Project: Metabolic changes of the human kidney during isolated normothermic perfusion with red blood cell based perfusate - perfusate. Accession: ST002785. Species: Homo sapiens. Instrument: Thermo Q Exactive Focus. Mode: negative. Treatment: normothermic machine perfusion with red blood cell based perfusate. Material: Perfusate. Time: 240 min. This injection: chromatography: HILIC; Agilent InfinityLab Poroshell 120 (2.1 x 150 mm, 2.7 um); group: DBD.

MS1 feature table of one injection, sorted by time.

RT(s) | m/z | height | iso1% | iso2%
660 | 159.095 | 6.8e4 | - | -
660 | 293.018 | 5.7e4 | - | -
660 | 370.979 | 4.4e4 | - | -
660 | 479.016 | 4.2e4 | - | -
660 | 75.009 | 3.4e4 | - | -
661 | 133.014 | 2.7e5 | - | -
661 | 151.062 | 1.3e5 | - | -
661 | 188.056 | 1.2e5 | - | -
661 | 196.885 | 8.6e4 | - | -
661 | 252.914 | 7.8e4 | - | -
661 | 130.042 | 5.7e4 | - | -
661 | 695.011 | 3.8e4 | - | -
661 | 156.087 | 1.6e5 | - | -
661 | 155.078 | 1.5e5 | - | -
661 | 112.098 | 6.5e4 | - | -
661 | 129.038 | 5.6e4 | - | -
661 | 139.080 | 9.2e4 | - | -
661 | 138.074 | 4.1e4 | - | -
661 | 505.100 | 3.6e4 | - | -
662 | 444.177 | 1.1e5 | - | -
662 | 272.866 | 5.7e4 | - | -
662 | 379.085 | 5.7e4 | - | -
662 | 239.094 | 4.0e4 | - | -
662 | 164.513 | 1.7e5 | - | -
662 | 202.035 | 1.1e5 | - | -
662 | 344.005 | 8.6e4 | - | -
662 | 282.961 | 7.3e4 | - | -
662 | 270.868 | 5.5e4 | - | -
662 | 288.083 | 4.4e4 | - | -
662 | 179.073 | 4.3e4 | - | -
662 | 148.991 | 1.0e5 | - | -
662 | 274.824 | 7.4e4 | - | -
662 | 445.968 | 7.2e4 | - | -
662 | 305.098 | 3.7e4 | - | -
662 | 403.066 | 3.1e4 | - | -
663 | 353.997 | 1.4e5 | - | -
663 | 140.986 | 4.1e4 | - | -
663 | 173.499 | 1.5e5 | - | -
663 | 446.965 | 5.6e4 | - | -
663 | 171.499 | 3.1e4 | - | -
